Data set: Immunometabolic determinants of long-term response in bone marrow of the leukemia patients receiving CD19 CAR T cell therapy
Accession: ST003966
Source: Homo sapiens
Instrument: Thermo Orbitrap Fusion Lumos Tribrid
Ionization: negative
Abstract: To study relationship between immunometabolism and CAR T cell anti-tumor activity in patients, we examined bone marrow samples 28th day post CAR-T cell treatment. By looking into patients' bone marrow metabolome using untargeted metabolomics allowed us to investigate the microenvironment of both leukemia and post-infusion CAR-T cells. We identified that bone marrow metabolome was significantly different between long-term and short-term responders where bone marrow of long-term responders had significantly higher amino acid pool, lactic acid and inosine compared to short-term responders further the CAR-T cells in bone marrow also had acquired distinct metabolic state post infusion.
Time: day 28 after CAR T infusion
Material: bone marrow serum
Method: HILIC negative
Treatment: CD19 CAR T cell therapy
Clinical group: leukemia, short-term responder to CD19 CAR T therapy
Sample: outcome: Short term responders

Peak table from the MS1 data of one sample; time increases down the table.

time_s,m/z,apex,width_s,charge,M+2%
150,240.874,1.8e5,6,-,-
150,238.877,1.8e5,7,-,-
150,278.992,1.7e5,14,-,-
150,197.043,1.4e5,8,-,-
150,610.374,1.2e5,6,-,-
150,228.071,1.0e5,14,-,-
150,377.603,8.7e4,10,-,-
150,80.926,8.3e4,7,-,-
151,240.972,9.8e5,9,1,103
151,239.099,4.2e5,18,-,-
151,80.924,1.4e5,10,-,-
151,78.926,1.2e5,11,-,-
151,277.093,9.8e4,9,-,-
151,152.117,7.7e4,20,-,-
151,182.840,2.4e5,12,-,-
151,449.131,2.1e5,7,-,-
151,171.848,1.4e5,27,-,-
151,304.970,1.2e5,15,-,-
151,216.948,8.2e4,6,-,-
152,179.844,8.9e5,15,1,98
152,220.767,2.1e5,27,-,-
152,225.972,9.9e4,17,-,-
152,308.992,7.5e5,11,-,-
152,209.068,6.1e5,16,-,-
152,114.986,1.0e5,18,-,-
152,319.019,7.4e4,6,-,-
153,182.825,5.5e5,8,-,-
153,184.823,3.1e5,8,-,-
153,180.827,2.7e5,9,-,-
153,598.252,2.1e5,10,1,87
153,188.986,1.5e5,8,-,-
153,342.999,1.4e5,10,-,-
153,341.001,1.4e5,8,-,-
153,284.000,7.8e4,9,-,-
153,577.254,7.6e4,10,-,-
153,604.282,7.5e4,8,-,-
154,160.843,3.8e5,8,-,-
154,162.841,1.9e5,8,-,-
154,276.994,1.7e5,15,-,-
154,158.845,1.7e5,8,-,-
154,180.849,1.4e5,13,-,-
154,321.017,9.7e4,9,-,-
154,179.868,8.4e4,8,-,-
154,307.900,3.5e5,14,-,-
154,574.252,3.2e5,10,1,95
154,175.872,8.0e4,7,-,-
155,309.897,3.6e5,13,-,-
155,167.852,3.1e5,30,-,-
155,177.870,1.6e5,7,-,-
155,339.018,1.3e5,14,-,-
155,241.967,1.2e5,17,-,-
155,302.972,1.1e5,16,-,-
155,226.956,7.8e4,16,-,-
155,306.994,7.4e5,11,1,-
155,169.850,4.3e5,28,-,-
155,243.765,2.3e5,13,-,-
155,241.768,1.2e5,12,-,-
155,228.954,8.0e4,14,-,-
157,178.296,1.1e5,14,-,-
158,245.763,1.2e5,14,-,-
158,181.051,1.1e5,18,-,-
158,309.995,8.3e4,10,-,-
158,271.978,5.1e5,15,1,94
158,202.984,1.6e5,16,-,-
158,226.761,8.3e4,23,-,-
159,272.944,1.0e6,15,1,-
159,270.946,9.4e5,15,-,-
159,125.024,9.2e4,10,-,-
160,241.145,4.5e5,24,-,-
160,282.989,9.5e4,12,-,-
162,125.061,8.2e4,12,-,-
162,389.291,7.9e4,41,-,-
163,211.047,2.2e5,13,-,-
163,137.036,1.9e5,17,-,-
163,263.950,8.9e4,12,-,-
163,332.134,7.7e4,29,-,-
164,164.043,1.9e5,20,-,-
164,137.095,1.6e5,19,-,-
164,208.061,1.4e5,14,-,-
165,213.017,7.6e5,16,1,37
165,114.028,2.1e5,32,-,-
165,178.815,9.0e4,9,-,-
165,237.062,3.6e5,29,-,-
165,255.047,1.1e5,14,-,-
165,185.082,1.0e5,83,-,-
165,178.044,9.2e4,32,-,-
166,163.040,1.9e5,19,-,-
166,408.052,1.1e5,15,-,-
166,139.004,1.0e5,17,-,-
166,155.062,8.0e4,81,-,-
166,255.087,7.6e4,25,-,-
166,167.108,7.4e4,31,-,-
166,201.957,5.7e5,165,-,-
166,255.197,8.7e4,94,-,-
167,203.129,1.5e5,18,-,-
167,195.087,1.4e5,13,-,-
167,132.038,1.3e5,32,-,-
168,85.029,9.5e5,49,1,-
168,228.028,1.3e5,16,-,-
168,169.087,7.4e4,144,-,-
